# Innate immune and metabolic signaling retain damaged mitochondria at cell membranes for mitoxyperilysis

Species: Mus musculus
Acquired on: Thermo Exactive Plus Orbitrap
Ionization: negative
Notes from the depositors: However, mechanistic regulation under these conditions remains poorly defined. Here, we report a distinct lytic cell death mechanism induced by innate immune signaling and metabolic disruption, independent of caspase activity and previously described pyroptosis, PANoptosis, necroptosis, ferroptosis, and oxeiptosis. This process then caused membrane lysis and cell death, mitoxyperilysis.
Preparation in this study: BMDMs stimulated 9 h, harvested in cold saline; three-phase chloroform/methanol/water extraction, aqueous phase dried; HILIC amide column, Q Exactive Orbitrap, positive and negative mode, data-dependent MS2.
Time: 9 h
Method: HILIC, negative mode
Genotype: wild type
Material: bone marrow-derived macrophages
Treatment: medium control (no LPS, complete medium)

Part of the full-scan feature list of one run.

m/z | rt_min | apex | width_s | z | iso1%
118.952 | 17.89 | 3.9e5 | 16 | - | -
342.979 | 17.89 | 3.6e5 | 23 | - | -
298.931 | 17.89 | 3.6e5 | 11 | - | -
258.913 | 17.89 | 3.6e5 | 14 | - | -
422.919 | 17.89 | 3.3e5 | 20 | - | -
844.504 | 17.89 | 3.0e5 | 7 | - | -
302.903 | 17.89 | 2.9e5 | 9 | - | -
216.928 | 17.89 | 2.9e5 | 9 | - | -
801.006 | 17.89 | 2.5e5 | 9 | - | -
539.957 | 17.89 | 2.5e5 | 16 | - | -
566.840 | 17.89 | 2.5e5 | 7 | - | -
484.919 | 17.89 | 2.3e5 | 9 | - | -
268.942 | 17.89 | 2.1e5 | 14 | - | -
220.900 | 17.89 | 2.0e5 | 7 | - | -
432.948 | 17.89 | 2.0e5 | 16 | - | -
98.974 | 17.89 | 1.7e5 | 14 | - | -
528.924 | 17.89 | 1.7e5 | 9 | - | -
411.977 | 17.89 | 1.5e5 | 14 | - | -
514.951 | 17.89 | 7.9e4 | 18 | - | -
692.976 | 17.93 | 1.2e6 | 23 | - | -
670.909 | 17.93 | 8.0e5 | 14 | - | -
591.950 | 17.93 | 6.8e5 | 9 | - | -
755.961 | 17.93 | 6.5e5 | 20 | - | -
311.015 | 17.93 | 6.3e5 | 11 | - | -
409.982 | 17.93 | 5.9e5 | 9 | - | -
175.072 | 17.93 | 5.2e5 | 11 | - | -
752.915 | 17.93 | 5.0e5 | 11 | - | -
621.963 | 17.93 | 4.9e5 | 11 | - | -
497.003 | 17.93 | 4.7e5 | 11 | - | -
491.985 | 17.93 | 4.7e5 | 11 | - | -
837.964 | 17.93 | 4.0e5 | 14 | - | -
580.960 | 17.93 | 3.9e5 | 11 | - | -
579.007 | 17.93 | 3.7e5 | 11 | - | -
340.916 | 17.93 | 3.2e5 | 11 | - | -
223.994 | 17.93 | 3.0e5 | 11 | - | -
797.463 | 17.93 | 2.7e5 | 14 | - | -
633.455 | 17.93 | 2.7e5 | 11 | - | -
661.010 | 17.93 | 2.4e5 | 9 | - | -
756.462 | 17.93 | 1.9e5 | 11 | - | -
141.062 | 17.93 | 1.5e5 | 20 | - | -
838.466 | 17.93 | 1.5e5 | 16 | - | -
141.050 | 17.93 | 8.2e4 | 60 | - | -
245.075 | 17.93 | 7.1e4 | 9 | - | -
282.038 | 17.97 | 1.1e6 | 9 | - | -
732.043 | 17.97 | 9.1e5 | 9 | - | -
814.047 | 17.97 | 7.1e5 | 9 | - | -
650.039 | 17.97 | 6.3e5 | 9 | - | -
327.979 | 17.97 | 4.2e5 | 11 | - | -
573.989 | 17.97 | 3.9e5 | 11 | - | -
494.047 | 17.97 | 3.7e5 | 9 | - | -
415.000 | 17.97 | 3.6e5 | 9 | - | -
161.994 | 17.97 | 3.4e5 | 14 | - | -
470.254 | 17.97 | 1.7e5 | 23 | - | -
386.944 | 17.97 | 1.6e5 | 25 | - | -
759.980 | 17.97 | 1.5e5 | 14 | - | -
842.067 | 18.01 | 9.5e5 | 14 | - | -
606.074 | 18.01 | 8.1e5 | 9 | - | -
673.956 | 18.01 | 6.6e5 | 18 | - | -
241.094 | 18.01 | 6.3e5 | 11 | - | -
756.002 | 18.01 | 5.7e5 | 23 | - | -
673.998 | 18.01 | 2.7e5 | 20 | - | -
715.501 | 18.01 | 2.4e5 | 9 | - | -
144.025 | 18.01 | 1.8e5 | 46 | - | -
143.108 | 18.01 | 1.6e5 | 34 | - | -
292.010 | 18.01 | 1.5e5 | 7 | - | -
610.071 | 18.01 | 1.4e5 | 14 | - | -
879.467 | 18.01 | 6.9e4 | 18 | - | -
838.006 | 18.05 | 7.9e5 | 25 | - | -
879.007 | 18.05 | 5.1e5 | 27 | 2 | 57
838.508 | 18.05 | 3.6e5 | 14 | - | -
140.973 | 18.05 | 3.0e5 | 50 | - | -
715.459 | 18.05 | 2.6e5 | 23 | - | -
403.000 | 18.05 | 1.8e5 | 32 | - | -
258.182 | 18.05 | 1.5e5 | 14 | - | -
157.087 | 18.05 | 7.9e4 | 18 | - | -
788.073 | 18.09 | 8.8e5 | 9 | - | -
797.005 | 18.09 | 5.7e5 | 27 | 2 | 58
541.060 | 18.09 | 5.7e5 | 18 | - | -
633.957 | 18.09 | 3.9e5 | 23 | - | -
363.985 | 18.09 | 3.0e5 | 14 | - | -
620.025 | 18.09 | 1.7e5 | 14 | - | -
598.059 | 18.09 | 1.5e5 | 11 | - | -
113.036 | 18.09 | 1.4e5 | 9 | - | -
446.981 | 18.12 | 9.1e5 | 18 | - | -
459.058 | 18.12 | 6.3e5 | 16 | - | -
377.056 | 18.12 | 5.6e5 | 16 | - | -
300.049 | 18.12 | 5.2e5 | 11 | - | -
623.066 | 18.12 | 5.0e5 | 14 | - | -
295.052 | 18.12 | 4.9e5 | 16 | - | -
82.003 | 18.12 | 4.6e5 | 34 | - | -
838.047 | 18.12 | 4.6e5 | 25 | 2 | 66
773.001 | 18.12 | 4.4e5 | 21 | - | -
188.957 | 18.12 | 3.9e5 | 9 | - | -
374.945 | 18.12 | 3.9e5 | 11 | - | -
705.070 | 18.12 | 3.5e5 | 14 | - | -
141.061 | 18.12 | 3.5e5 | 25 | - | -
756.504 | 18.12 | 3.1e5 | 9 | 2 | 49
787.074 | 18.12 | 3.0e5 | 14 | - | -
855.005 | 18.12 | 2.9e5 | 21 | - | -
609.996 | 18.12 | 2.3e5 | 32 | - | -
